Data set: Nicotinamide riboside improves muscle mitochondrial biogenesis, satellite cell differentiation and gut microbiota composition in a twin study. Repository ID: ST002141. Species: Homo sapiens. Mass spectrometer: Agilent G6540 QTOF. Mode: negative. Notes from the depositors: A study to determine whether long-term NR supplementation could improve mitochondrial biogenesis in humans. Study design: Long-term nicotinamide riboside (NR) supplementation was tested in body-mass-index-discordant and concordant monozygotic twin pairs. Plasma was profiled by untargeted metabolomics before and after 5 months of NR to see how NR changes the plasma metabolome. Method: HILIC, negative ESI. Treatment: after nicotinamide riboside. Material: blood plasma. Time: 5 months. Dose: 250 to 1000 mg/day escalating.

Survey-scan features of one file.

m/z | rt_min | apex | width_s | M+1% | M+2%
637.000 | 1.68 | 1.1e3 | 29 | - | -
568.995 | 1.68 | 9.2e2 | 5 | - | -
280.986 | 1.68 | 8.2e2 | 6 | - | -
410.995 | 1.68 | 8.1e2 | 8 | - | -
480.993 | 1.69 | 1.0e3 | 9 | - | -
342.991 | 1.69 | 9.4e2 | 9 | - | -
579.003 | 1.69 | 8.7e2 | 3 | - | -
506.992 | 1.70 | 9.2e2 | 9 | - | -
474.998 | 1.70 | 8.9e2 | 4 | - | -
687.002 | 1.70 | 8.3e2 | 25 | - | -
801.006 | 1.70 | 8.0e2 | 19 | - | -
504.995 | 1.71 | 1.1e3 | 4 | - | -
228.991 | 1.71 | 9.8e2 | 15 | - | -
354.993 | 1.71 | 9.4e2 | 4 | - | -
428.999 | 1.71 | 8.9e2 | 16 | - | -
462.993 | 1.71 | 8.0e2 | 8 | - | -
322.994 | 1.72 | 1.1e3 | 18 | - | -
256.987 | 1.72 | 1.0e3 | 46 | - | -
424.992 | 1.72 | 9.2e2 | 10 | - | -
463.004 | 1.72 | 9.1e2 | 6 | - | -
807.013 | 1.72 | 8.4e2 | 8 | - | -
292.988 | 1.72 | 8.1e2 | 4 | - | -
701.003 | 1.73 | 1.1e3 | 16 | - | -
386.987 | 1.73 | 9.4e2 | 4 | - | -
698.992 | 1.73 | 9.2e2 | 6 | - | -
613.000 | 1.73 | 9.1e2 | 17 | - | -
602.999 | 1.73 | 8.7e2 | 13 | - | -
849.005 | 1.73 | 8.4e2 | 26 | - | -
622.997 | 1.74 | 1.1e3 | 51 | - | -
394.992 | 1.74 | 1.0e3 | 7 | - | -
721.003 | 1.74 | 8.8e2 | 19 | - | -
887.007 | 1.74 | 7.9e2 | 35 | - | -
566.997 | 1.76 | 1.0e3 | 26 | - | -
192.991 | 1.76 | 8.3e2 | 35 | - | -
625.002 | 1.76 | 7.8e2 | 15 | - | -
370.996 | 1.77 | 1.1e3 | 5 | - | -
344.985 | 1.77 | 9.4e2 | 6 | - | -
787.001 | 1.77 | 8.6e2 | 35 | - | -
559.007 | 1.77 | 8.4e2 | 6 | - | -
845.003 | 1.77 | 8.4e2 | 8 | - | -
760.998 | 1.77 | 8.3e2 | 7 | - | -
785.003 | 1.77 | 8.2e2 | 42 | - | -
853.009 | 1.77 | 7.9e2 | 43 | - | -
433.000 | 1.77 | 7.8e2 | 6 | - | -
574.994 | 1.78 | 1.1e3 | 15 | - | -
530.996 | 1.78 | 9.8e2 | 14 | - | -
399.001 | 1.78 | 9.0e2 | 11 | - | -
669.001 | 1.78 | 9.0e2 | 54 | - | -
585.001 | 1.78 | 8.8e2 | 15 | - | -
617.006 | 1.78 | 8.2e2 | 5 | - | -
416.999 | 1.79 | 1.1e3 | 16 | - | -
318.993 | 1.79 | 1.0e3 | 7 | - | -
452.994 | 1.79 | 1.0e3 | 21 | - | -
569.005 | 1.79 | 9.6e2 | 4 | - | -
476.992 | 1.79 | 9.0e2 | 29 | - | -
680.999 | 1.79 | 9.0e2 | 15 | - | -
690.991 | 1.79 | 8.4e2 | 12 | - | -
671.003 | 1.79 | 8.0e2 | 14 | - | -
286.982 | 1.79 | 7.9e2 | 8 | - | -
544.998 | 1.80 | 1.2e3 | 39 | - | -
414.997 | 1.80 | 1.1e3 | 15 | - | -
468.994 | 1.80 | 1.0e3 | 46 | - | -
258.999 | 1.80 | 9.6e2 | 9 | - | -
695.004 | 1.80 | 9.0e2 | 9 | - | -
341.003 | 1.80 | 9.0e2 | 6 | - | -
436.987 | 1.80 | 8.9e2 | 7 | - | -
460.998 | 1.80 | 8.4e2 | 21 | - | -
506.998 | 1.80 | 8.3e2 | 4 | - | -
725.000 | 1.80 | 8.2e2 | 17 | - | -
362.997 | 1.80 | 8.2e2 | 7 | - | -
748.998 | 1.80 | 8.0e2 | 7 | - | -
338.993 | 1.81 | 8.9e2 | 4 | - | -
674.996 | 1.81 | 8.4e2 | 9 | - | -
679.003 | 1.81 | 8.3e2 | 17 | - | -
599.002 | 1.81 | 8.2e2 | 2 | - | -
763.006 | 1.82 | 8.8e2 | 4 | - | -
807.002 | 1.82 | 8.5e2 | 15 | - | -
602.989 | 1.82 | 8.1e2 | 7 | - | -
446.994 | 1.82 | 8.0e2 | 12 | - | -
280.984 | 1.82 | 7.9e2 | 7 | - | -
508.991 | 1.83 | 1.1e3 | 10 | - | -
450.991 | 1.83 | 1.0e3 | 2 | - | -
426.986 | 1.83 | 9.8e2 | 3 | - | -
560.997 | 1.83 | 9.5e2 | 9 | - | -
352.988 | 1.83 | 9.4e2 | 6 | - | -
554.998 | 1.83 | 9.2e2 | 23 | - | -
611.003 | 1.83 | 8.9e2 | 9 | - | -
318.986 | 1.84 | 1.1e3 | 11 | - | -
518.995 | 1.84 | 1.1e3 | 21 | - | -
607.004 | 1.84 | 1.1e3 | 6 | - | -
587.001 | 1.84 | 1.0e3 | 16 | - | -
903.009 | 1.84 | 9.8e2 | 18 | - | -
374.995 | 1.84 | 9.7e2 | 3 | - | -
197.068 | 1.84 | 9.3e2 | 3 | - | -
597.003 | 1.84 | 9.2e2 | 10 | - | -
412.992 | 1.84 | 9.2e2 | 23 | - | -
515.002 | 1.84 | 9.1e2 | 9 | - | -
774.998 | 1.84 | 8.7e2 | 37 | - | -
565.002 | 1.84 | 8.5e2 | 8 | - | -
699.001 | 1.84 | 8.3e2 | 15 | - | -
478.994 | 1.84 | 7.8e2 | 8 | - | -
527.003 | 1.85 | 1.1e3 | 4 | - | -
434.996 | 1.85 | 1.1e3 | 24 | - | -
394.990 | 1.85 | 1.0e3 | 10 | - | -
340.998 | 1.85 | 1.0e3 | 16 | - | -
404.997 | 1.85 | 9.7e2 | 8 | - | -
727.000 | 1.85 | 8.5e2 | 17 | - | -
659.003 | 1.85 | 8.4e2 | 22 | - | -
649.003 | 1.85 | 8.0e2 | 10 | - | -
793.003 | 1.85 | 7.9e2 | 28 | - | -
557.000 | 1.85 | 7.9e2 | 17 | - | -
292.990 | 1.85 | 7.8e2 | 5 | - | -
334.984 | 1.85 | 7.8e2 | 5 | - | -
473.004 | 1.86 | 1.2e3 | 7 | - | -
368.989 | 1.86 | 1.2e3 | 16 | - | -
567.003 | 1.86 | 1.1e3 | 5 | - | -
485.002 | 1.86 | 1.1e3 | 7 | - | -
666.998 | 1.86 | 9.6e2 | 15 | - | -
226.993 | 1.86 | 8.9e2 | 4 | - | -
702.997 | 1.86 | 8.8e2 | 12 | - | -
843.008 | 1.86 | 7.9e2 | 31 | - | -
562.998 | 1.87 | 1.2e3 | 43 | - | -
590.998 | 1.87 | 1.0e3 | 17 | - | -
470.995 | 1.87 | 9.2e2 | 15 | - | -
741.004 | 1.87 | 8.8e2 | 9 | - | -
653.002 | 1.87 | 8.0e2 | 16 | - | -
606.997 | 1.87 | 7.9e2 | 21 | - | -
342.989 | 1.88 | 1.0e3 | 26 | - | -
531.001 | 1.88 | 9.8e2 | 15 | - | -
372.996 | 1.88 | 9.6e2 | 15 | - | -
498.994 | 1.88 | 9.1e2 | 11 | - | -
590.990 | 1.88 | 8.4e2 | 7 | - | -
552.994 | 1.88 | 8.2e2 | 11 | - | -
528.998 | 1.88 | 8.2e2 | 17 | - | -
268.987 | 1.89 | 1.2e3 | 24 | - | -
506.997 | 1.89 | 1.0e3 | 12 | - | -
549.001 | 1.89 | 9.9e2 | 14 | - | -
388.997 | 1.89 | 8.9e2 | 23 | - | -
542.998 | 1.89 | 8.5e2 | 24 | - | -
242.991 | 1.89 | 8.0e2 | 7 | - | -
306.995 | 1.89 | 8.0e2 | 4 | - | -
789.003 | 1.89 | 7.9e2 | 10 | - | -
416.994 | 1.90 | 1.2e3 | 12 | - | -
465.000 | 1.90 | 1.1e3 | 20 | - | -
482.995 | 1.90 | 1.0e3 | 17 | - | -
410.990 | 1.90 | 9.1e2 | 11 | - | -
430.997 | 1.90 | 9.1e2 | 15 | - | -
694.995 | 1.90 | 8.5e2 | 30 | - | -
539.003 | 1.90 | 8.4e2 | 7 | - | -
546.993 | 1.90 | 8.1e2 | 7 | - | -
479.001 | 1.90 | 7.9e2 | 7 | - | -
596.994 | 1.91 | 9.2e2 | 2 | - | -
724.997 | 1.91 | 8.4e2 | 18 | - | -
294.988 | 1.92 | 1.1e3 | 14 | - | -
400.989 | 1.92 | 1.0e3 | 6 | - | -
418.991 | 1.92 | 9.8e2 | 13 | - | -
366.999 | 1.92 | 9.7e2 | 13 | - | -
384.997 | 1.92 | 8.8e2 | 6 | - | -
478.992 | 1.92 | 8.3e2 | 5 | - | -
364.998 | 1.92 | 8.3e2 | 11 | - | -
488.994 | 1.93 | 1.1e3 | 43 | - | -
354.989 | 1.93 | 1.0e3 | 9 | - | -
336.993 | 1.93 | 9.7e2 | 19 | - | -
392.990 | 1.93 | 9.6e2 | 17 | - | -
496.996 | 1.93 | 9.4e2 | 35 | - | -
480.996 | 1.93 | 9.1e2 | 12 | - | -
526.996 | 1.93 | 7.7e2 | 9 | - | -
601.002 | 1.94 | 1.1e3 | 12 | - | -
450.998 | 1.94 | 1.1e3 | 13 | - | -
456.993 | 1.94 | 1.1e3 | 47 | - | -
706.996 | 1.94 | 8.2e2 | 10 | - | -
352.994 | 1.94 | 7.9e2 | 11 | - | -
561.000 | 1.95 | 1.1e3 | 13 | - | -
675.000 | 1.95 | 9.1e2 | 12 | - | -
714.999 | 1.95 | 8.8e2 | 7 | - | -
494.991 | 1.95 | 8.4e2 | 7 | - | -
228.993 | 1.95 | 8.1e2 | 15 | - | -
502.991 | 1.95 | 7.9e2 | 7 | - | -
382.997 | 1.96 | 1.0e3 | 50 | - | -
482.994 | 1.96 | 1.0e3 | 3 | - | -
460.991 | 1.96 | 9.8e2 | 9 | - | -
362.991 | 1.96 | 9.6e2 | 11 | - | -
719.003 | 1.96 | 8.9e2 | 15 | - | -
688.994 | 1.96 | 8.3e2 | 8 | - | -
713.000 | 1.96 | 8.2e2 | 4 | - | -
298.995 | 1.96 | 8.1e2 | 12 | - | -
586.999 | 1.97 | 1.0e3 | 35 | - | -
262.994 | 1.97 | 1.0e3 | 57 | - | -
536.999 | 1.97 | 9.8e2 | 10 | - | -
783.002 | 1.97 | 9.0e2 | 17 | - | -
745.003 | 1.97 | 9.0e2 | 41 | - | -
518.989 | 1.97 | 8.8e2 | 7 | - | -
751.005 | 1.97 | 8.6e2 | 56 | - | -
274.993 | 1.97 | 8.3e2 | 3 | - | -
384.994 | 1.98 | 1.2e3 | 9 | - | -
486.996 | 1.98 | 1.2e3 | 15 | - | -
491.002 | 1.98 | 9.0e2 | 4 | - | -
466.992 | 1.98 | 9.0e2 | 5 | - | -
693.002 | 1.98 | 8.9e2 | 55 | - | -
556.990 | 1.98 | 8.1e2 | 13 | - | -
386.992 | 1.99 | 1.1e3 | 18 | - | -
662.990 | 1.99 | 1.0e3 | 9 | - | -
372.997 | 1.99 | 1.0e3 | 7 | - | -
348.992 | 1.99 | 9.6e2 | 10 | - | -
649.001 | 1.99 | 9.1e2 | 10 | - | -
670.992 | 1.99 | 9.1e2 | 10 | - | -
130.992 | 1.99 | 8.4e2 | 48 | - | -
771.005 | 1.99 | 8.0e2 | 38 | - | -
410.996 | 2.00 | 9.7e2 | 29 | - | -
717.003 | 2.00 | 9.4e2 | 6 | - | -
500.997 | 2.00 | 9.2e2 | 6 | - | -
629.007 | 2.00 | 9.2e2 | 10 | - | -
426.987 | 2.00 | 9.1e2 | 8 | - | -
322.996 | 2.00 | 8.6e2 | 4 | - | -
534.996 | 2.01 | 9.8e2 | 62 | - | -
749.003 | 2.01 | 9.1e2 | 31 | - | -
226.996 | 2.01 | 8.7e2 | 7 | - | -
637.000 | 2.01 | 8.5e2 | 42 | - | -
510.999 | 2.02 | 1.2e3 | 8 | - | -
446.995 | 2.02 | 9.4e2 | 4 | - | -
344.989 | 2.02 | 9.3e2 | 26 | - | -
414.994 | 2.02 | 8.7e2 | 9 | - | -
442.992 | 2.02 | 8.5e2 | 16 | - | -
572.997 | 2.02 | 8.4e2 | 19 | - | -
461.000 | 2.02 | 8.3e2 | 9 | - | -
434.992 | 2.02 | 8.3e2 | 9 | - | -
755.006 | 2.02 | 8.0e2 | 6 | - | -
570.997 | 2.02 | 7.9e2 | 14 | - | -
584.994 | 2.03 | 1.0e3 | 14 | - | -
513.000 | 2.03 | 9.3e2 | 23 | - | -
622.996 | 2.03 | 8.8e2 | 4 | - | -
626.992 | 2.03 | 7.9e2 | 6 | - | -
474.992 | 2.04 | 9.2e2 | 61 | - | -
736.999 | 2.04 | 8.2e2 | 23 | - | -
420.995 | 2.05 | 1.1e3 | 4 | - | -
547.001 | 2.05 | 1.0e3 | 39 | - | -
663.003 | 2.05 | 9.7e2 | 38 | - | -
614.999 | 2.05 | 9.3e2 | 15 | - | -
316.992 | 2.05 | 9.1e2 | 19 | - | -
857.006 | 2.05 | 8.2e2 | 54 | - | -
346.994 | 2.05 | 8.0e2 | 40 | - | -
600.993 | 2.05 | 7.9e2 | 18 | - | -
550.997 | 2.06 | 1.1e3 | 44 | - | -
470.998 | 2.06 | 1.0e3 | 6 | - | -
332.998 | 2.06 | 1.0e3 | 7 | - | -
444.995 | 2.06 | 8.4e2 | 12 | - | -
625.007 | 2.06 | 8.1e2 | 9 | - | -
404.991 | 2.06 | 8.1e2 | 23 | - | -
230.988 | 2.07 | 9.1e2 | 12 | - | -
462.993 | 2.08 | 1.1e3 | 17 | - | -
518.998 | 2.08 | 9.2e2 | 15 | - | -
556.997 | 2.08 | 9.0e2 | 20 | - | -
398.998 | 2.08 | 8.3e2 | 13 | - | -
648.991 | 2.08 | 8.1e2 | 7 | - | -
468.990 | 2.09 | 1.2e3 | 7 | - | -
418.996 | 2.09 | 1.1e3 | 7 | - | -
448.994 | 2.09 | 1.0e3 | 43 | - | -
645.003 | 2.09 | 9.9e2 | 24 | - | -
627.008 | 2.09 | 9.4e2 | 12 | - | -
657.003 | 2.09 | 8.1e2 | 17 | - | -
370.997 | 2.09 | 8.0e2 | 18 | - | -
426.992 | 2.10 | 1.2e3 | 31 | - | -
453.000 | 2.10 | 1.1e3 | 12 | - | -
368.990 | 2.10 | 9.5e2 | 11 | - | -
673.003 | 2.10 | 7.9e2 | 44 | - | -
378.994 | 2.11 | 1.2e3 | 34 | - | -
688.998 | 2.11 | 8.8e2 | 15 | - | -
733.006 | 2.11 | 8.7e2 | 8 | - | -
384.999 | 2.11 | 8.4e2 | 6 | - | -
394.987 | 2.11 | 8.2e2 | 4 | - | -
482.996 | 2.12 | 1.2e3 | 10 | - | -
250.992 | 2.12 | 1.1e3 | 20 | - | -
492.993 | 2.12 | 1.0e3 | 9 | - | -
651.001 | 2.12 | 1.0e3 | 31 | - | -
487.000 | 2.12 | 9.6e2 | 12 | - | -
476.993 | 2.12 | 8.0e2 | 14 | - | -
522.999 | 2.13 | 1.1e3 | 46 | - | -
506.993 | 2.13 | 1.0e3 | 40 | - | -
338.992 | 2.13 | 8.2e2 | 5 | - | -
661.000 | 2.13 | 7.7e2 | 18 | - | -
494.996 | 2.14 | 9.9e2 | 34 | - | -
306.998 | 2.14 | 9.6e2 | 9 | - | -
558.996 | 2.14 | 8.1e2 | 9 | - | -
296.995 | 2.15 | 1.1e3 | 11 | - | -
548.997 | 2.15 | 1.0e3 | 7 | - | -
566.996 | 2.15 | 9.9e2 | 15 | - | -
569.002 | 2.15 | 8.4e2 | 18 | - | -
512.997 | 2.15 | 8.1e2 | 9 | - | -
672.992 | 2.15 | 7.8e2 | 15 | - | -
268.986 | 2.17 | 1.0e3 | 6 | - | -
677.005 | 2.17 | 1.0e3 | 15 | - | -
498.997 | 2.17 | 8.4e2 | 9 | - | -
552.993 | 2.17 | 8.1e2 | 21 | - | -
458.992 | 2.18 | 1.1e3 | 14 | - | -
520.998 | 2.18 | 1.0e3 | 18 | - | -
420.993 | 2.18 | 9.9e2 | 17 | - | -
620.999 | 2.18 | 9.7e2 | 37 | - | -
240.992 | 2.18 | 8.9e2 | 6 | - | -
274.995 | 2.18 | 7.9e2 | 9 | - | -
544.998 | 2.19 | 1.1e3 | 39 | - | -
392.987 | 2.19 | 1.0e3 | 14 | - | -
324.994 | 2.19 | 9.8e2 | 16 | - | -
585.003 | 2.19 | 8.8e2 | 13 | - | -
424.993 | 2.19 | 8.7e2 | 25 | - | -
691.000 | 2.19 | 7.8e2 | 16 | - | -
550.999 | 2.20 | 1.0e3 | 4 | - | -
423.002 | 2.20 | 9.6e2 | 6 | - | -
616.997 | 2.20 | 8.8e2 | 39 | - | -
482.985 | 2.20 | 8.8e2 | 5 | - | -
601.003 | 2.20 | 7.8e2 | 9 | - | -
430.999 | 2.20 | 7.8e2 | 4 | - | -
546.994 | 2.21 | 1.1e3 | 7 | - | -
256.986 | 2.21 | 9.7e2 | 13 | - | -
646.999 | 2.21 | 9.6e2 | 40 | - | -
655.001 | 2.21 | 9.2e2 | 39 | 46 | -
414.999 | 2.21 | 8.8e2 | 24 | - | -
600.995 | 2.21 | 8.4e2 | 19 | - | -
628.995 | 2.22 | 8.3e2 | 17 | - | -
660.992 | 2.22 | 7.9e2 | 4 | - | -
388.998 | 2.23 | 8.7e2 | 5 | - | -
292.988 | 2.23 | 8.3e2 | 5 | - | -
598.995 | 2.23 | 8.3e2 | 13 | - | -
400.990 | 2.24 | 1.0e3 | 17 | - | -
681.002 | 2.24 | 8.2e2 | 10 | - | -
614.993 | 2.25 | 9.7e2 | 4 | - | -
406.999 | 2.25 | 8.5e2 | 3 | - | -
701.006 | 2.26 | 1.0e3 | 15 | - | -
402.997 | 2.26 | 9.8e2 | 28 | - | -
626.994 | 2.26 | 8.7e2 | 7 | - | -
593.000 | 2.26 | 8.6e2 | 16 | - | -
394.990 | 2.27 | 1.1e3 | 10 | - | -
488.999 | 2.27 | 1.0e3 | 13 | - | -
344.988 | 2.27 | 9.1e2 | 18 | - | -
837.009 | 2.27 | 8.0e2 | 23 | - | -
312.989 | 2.27 | 7.9e2 | 10 | - | -
676.999 | 2.27 | 7.8e2 | 4 | - | -
554.997 | 2.28 | 1.1e3 | 28 | - | -
463.004 | 2.28 | 9.0e2 | 4 | - | -
510.994 | 2.28 | 8.8e2 | 7 | - | -
610.998 | 2.28 | 8.3e2 | 10 | - | -
388.992 | 2.28 | 8.3e2 | 4 | - | -
442.998 | 2.28 | 7.9e2 | 7 | - | -
386.994 | 2.29 | 1.2e3 | 27 | - | -
294.986 | 2.29 | 1.1e3 | 10 | - | -
639.000 | 2.29 | 1.0e3 | 11 | - | -
470.993 | 2.29 | 8.9e2 | 8 | - | -
259.001 | 2.29 | 8.4e2 | 23 | - | -
262.994 | 2.29 | 8.3e2 | 4 | - | -
330.995 | 2.29 | 7.9e2 | 6 | - | -
339.006 | 2.30 | 1.0e3 | 5 | - | -
434.995 | 2.30 | 9.7e2 | 21 | - | -
623.000 | 2.30 | 8.2e2 | 4 | - | -
336.989 | 2.30 | 8.1e2 | 6 | - | -
316.985 | 2.30 | 7.9e2 | 6 | - | -
579.004 | 2.31 | 9.6e2 | 16 | - | -
352.997 | 2.31 | 8.2e2 | 7 | - | -
627.003 | 2.31 | 8.1e2 | 9 | - | -
543.003 | 2.32 | 1.2e3 | 6 | - | -
466.998 | 2.32 | 8.3e2 | 7 | - | -
713.002 | 2.32 | 7.9e2 | 20 | - | -
478.994 | 2.32 | 7.8e2 | 30 | - | -
248.961 | 2.33 | 9.3e2 | 15 | - | -
511.002 | 2.34 | 9.7e2 | 6 | - | -
392.993 | 2.34 | 9.6e2 | 9 | - | -
370.992 | 2.34 | 9.2e2 | 13 | - | -
460.997 | 2.34 | 9.2e2 | 10 | - | -
698.998 | 2.34 | 8.7e2 | 17 | - | -
607.001 | 2.34 | 7.8e2 | 9 | - | -
658.999 | 2.35 | 1.1e3 | 37 | - | -
446.998 | 2.35 | 1.1e3 | 6 | - | -
400.993 | 2.35 | 1.0e3 | 14 | - | -
366.994 | 2.35 | 9.8e2 | 9 | - | -
649.002 | 2.35 | 8.8e2 | 25 | - | -
673.003 | 2.35 | 8.5e2 | 6 | - | -
416.994 | 2.35 | 8.5e2 | 5 | - | -
719.005 | 2.35 | 8.3e2 | 18 | - | -
437.000 | 2.35 | 8.2e2 | 3 | - | -
336.993 | 2.35 | 8.1e2 | 5 | - | -
380.990 | 2.35 | 7.8e2 | 4 | - | -
422.997 | 2.36 | 1.1e3 | 12 | - | -
602.993 | 2.36 | 1.0e3 | 14 | - | -
462.992 | 2.36 | 9.7e2 | 4 | - | -
183.016 | 2.37 | 9.3e2 | 5 | - | -
324.990 | 2.37 | 9.1e2 | 6 | - | -
565.005 | 2.37 | 9.0e2 | 7 | - | -
316.989 | 2.37 | 8.6e2 | 7 | - | -
512.993 | 2.38 | 9.4e2 | 4 | - | -
372.996 | 2.38 | 9.1e2 | 12 | - | -
746.994 | 2.38 | 8.8e2 | 4 | - | -
514.996 | 2.38 | 8.5e2 | 13 | - | -
342.986 | 2.38 | 8.4e2 | 7 | - | -
618.996 | 2.38 | 8.3e2 | 13 | - | -
334.987 | 2.38 | 8.3e2 | 7 | - | -
722.999 | 2.38 | 8.1e2 | 18 | - | -
504.999 | 2.39 | 1.2e3 | 42 | - | -
665.000 | 2.39 | 1.1e3 | 21 | - | -
499.002 | 2.39 | 9.0e2 | 17 | - | -
354.994 | 2.39 | 9.0e2 | 8 | - | -
733.003 | 2.39 | 8.3e2 | 23 | 39 | 100
518.997 | 2.40 | 1.0e3 | 22 | - | -
